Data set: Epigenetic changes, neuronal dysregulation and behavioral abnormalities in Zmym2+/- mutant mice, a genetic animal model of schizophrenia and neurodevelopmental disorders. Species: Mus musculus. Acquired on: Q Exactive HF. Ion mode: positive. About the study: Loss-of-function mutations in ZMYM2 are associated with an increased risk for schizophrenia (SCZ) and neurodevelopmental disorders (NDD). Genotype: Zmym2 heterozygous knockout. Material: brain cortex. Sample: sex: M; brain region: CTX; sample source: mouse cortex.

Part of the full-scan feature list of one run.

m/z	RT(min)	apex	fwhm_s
186.036	8.19	6.6e6	1
147.076	8.20	1.8e8	4
130.050	8.20	6.5e7	3
167.022	8.20	7.7e6	6
185.032	8.20	1.2e8	6
169.059	8.20	8.9e6	5
104.071	8.20	3.8e6	1
74.096	8.21	3.6e6	3
186.036	8.22	5.3e6	3
134.045	8.22	3.8e6	1
116.071	8.25	2.1e7	1
116.071	8.26	3.4e7	1
116.071	8.29	6.1e7	2
147.076	8.29	2.0e7	1
214.090	8.30	7.9e6	15
116.071	8.31	5.9e7	2
147.077	8.31	1.5e7	3
217.130	8.33	4.0e6	4
124.087	8.34	8.0e6	2
147.076	8.37	5.8e6	3
132.077	8.41	1.1e7	1
104.107	8.42	5.3e6	1
247.166	8.44	1.9e8	7
124.087	8.44	2.0e7	7
248.164	8.44	4.3e6	7
104.107	8.45	1.3e8	1
132.077	8.45	6.4e8	2
104.107	8.45	2.8e8	1
170.033	8.45	2.5e7	4
133.074	8.45	6.9e6	2
154.059	8.45	4.5e6	9
90.055	8.47	6.2e6	2
263.146	8.47	5.9e7	6
132.077	8.48	8.3e8	3
105.110	8.48	5.0e7	2
133.074	8.48	9.4e6	4
104.107	8.49	1.0e9	2
104.107	8.50	1.1e9	1
132.077	8.51	6.8e8	1
214.090	8.51	9.4e6	7
105.110	8.52	6.4e7	2
104.107	8.52	1.1e9	3
132.077	8.53	4.8e8	2
105.110	8.54	6.2e7	3
170.033	8.54	1.2e7	3
170.033	8.56	1.2e7	2
104.107	8.57	5.3e8	2
132.077	8.57	3.3e8	3
160.133	8.59	3.7e7	3
104.107	8.61	1.6e8	1
124.087	8.61	3.9e6	3
104.107	8.61	1.1e8	1
216.063	8.62	4.9e6	4
132.077	8.64	1.2e8	2
104.107	8.64	6.7e7	1
170.033	8.65	5.0e6	2
104.107	8.65	5.1e7	2
104.107	8.66	4.4e7	1
104.107	8.68	3.7e7	1
170.033	8.68	6.5e6	2
132.077	8.69	8.1e7	3
104.107	8.71	3.2e7	1
104.107	8.72	3.2e7	2
170.033	8.72	6.7e6	3
132.077	8.73	6.3e7	1
104.107	8.74	3.0e7	2
170.033	8.74	6.3e6	2
129.066	8.76	4.5e6	1
104.107	8.76	2.8e7	1
151.035	8.77	1.3e7	2
104.107	8.78	2.9e7	1
110.009	8.78	6.0e6	1
104.107	8.79	3.0e7	1
132.077	8.79	4.9e7	2
104.107	8.80	2.8e7	2
110.009	8.80	8.3e6	2
104.107	8.81	2.8e7	1
151.035	8.81	2.4e7	2
129.066	8.81	1.4e7	2
129.066	8.82	1.2e7	4
151.035	8.82	2.4e7	5
110.009	8.82	9.1e6	3
132.077	8.84	4.1e7	3
104.107	8.84	2.5e7	1
214.090	8.84	8.7e6	3
104.107	8.85	2.5e7	2
104.107	8.86	2.3e7	1
204.123	8.89	1.4e8	4
146.118	8.93	9.3e6	1
247.166	8.93	6.9e6	1
132.077	8.94	2.6e7	3
151.035	8.94	8.7e6	2
104.107	8.95	1.7e7	6
146.118	8.99	7.5e7	4
163.116	8.99	2.2e7	2
132.077	9.00	1.7e7	5
147.121	9.00	5.6e6	5
163.116	9.01	4.7e7	2
162.112	9.03	5.8e8	5
138.055	9.05	1.4e7	2
132.077	9.07	1.0e7	2
138.055	9.07	2.0e7	2
104.107	9.07	8.9e6	3
118.086	9.08	8.1e6	3
214.090	9.08	9.9e6	11
118.086	9.10	1.0e7	1
132.077	9.10	9.9e6	2
104.107	9.11	7.5e6	3
118.086	9.11	1.1e7	1
125.987	9.11	5.0e6	4
118.086	9.12	2.4e7	2
163.116	9.12	5.9e6	2
247.167	9.13	4.6e6	6
118.087	9.15	4.7e7	1
104.107	9.15	5.8e6	2
125.987	9.16	5.8e6	2
118.086	9.16	6.4e7	1
167.013	9.17	3.9e6	10
118.086	9.17	6.4e7	1
118.086	9.18	6.7e7	1
118.086	9.19	6.9e7	2
125.987	9.19	5.9e6	4
104.107	9.20	4.6e6	3
132.077	9.21	6.2e6	2
118.086	9.21	5.5e7	2
167.013	9.23	3.9e6	3
125.987	9.23	5.7e6	1
247.167	9.23	3.7e6	3
104.107	9.24	3.8e6	3
125.987	9.25	5.4e6	1
125.987	9.25	5.5e6	1
118.087	9.26	1.2e7	1
132.077	9.26	5.5e6	1
125.987	9.26	5.6e6	2
247.167	9.27	3.7e6	12
125.987	9.28	5.2e6	1
132.077	9.29	6.3e6	4
175.119	9.32	5.2e6	1
132.077	9.33	6.2e6	2
125.987	9.34	4.8e6	5
132.077	9.34	6.5e6	3
142.026	9.36	4.7e6	3
175.119	9.39	7.2e7	6
132.077	9.39	5.2e6	2
176.122	9.39	4.8e6	4
142.027	9.42	5.3e6	1
125.987	9.42	4.7e6	4
214.090	9.42	9.0e6	22
132.077	9.42	5.0e6	3
144.102	9.45	4.2e6	1
144.102	9.47	4.6e6	3
132.077	9.47	4.5e6	2
125.987	9.49	3.7e6	1
132.077	9.52	4.2e6	4
147.113	9.56	5.6e6	1
132.077	9.58	8.3e6	3
147.113	9.59	2.1e7	2
175.119	9.60	2.1e7	7
130.086	9.60	4.9e6	2
214.090	9.60	9.2e6	25
132.077	9.60	8.3e6	1
147.113	9.61	2.7e7	3
130.086	9.61	6.2e6	3
132.077	9.61	8.5e6	5
132.077	9.67	4.0e6	2
147.113	9.68	1.2e7	3
265.112	10.02	5.6e6	5
156.077	10.08	4.2e6	2
214.090	10.09	9.3e6	13
241.129	10.09	7.1e6	2
241.130	10.12	7.7e6	2
156.077	10.12	5.5e6	2
161.129	10.23	7.6e6	2
161.129	10.26	9.8e6	6
214.090	10.41	9.6e6	12
214.090	10.69	1.0e7	15
259.113	10.70	5.8e6	2
258.110	10.73	8.1e7	4
280.092	10.73	7.0e6	3
214.090	10.73	1.0e7	3
280.092	10.74	5.2e6	2
214.090	10.77	1.1e7	5
146.165	10.82	3.8e6	2
146.165	10.84	4.4e6	1
146.165	10.86	5.1e6	1
146.165	10.89	5.8e6	2
146.165	10.90	6.3e6	1
260.197	10.90	3.6e6	6
146.165	10.91	6.1e6	1
146.165	10.97	7.8e6	1
146.165	10.98	7.4e6	1
146.165	11.01	8.2e6	2
146.165	11.05	8.4e6	3
214.090	11.06	1.0e7	16
146.165	11.10	8.9e6	3
146.165	11.15	9.7e6	4
214.090	11.16	1.0e7	10
146.165	11.20	9.5e6	1
146.165	11.25	1.0e7	4
146.165	11.30	1.1e7	4
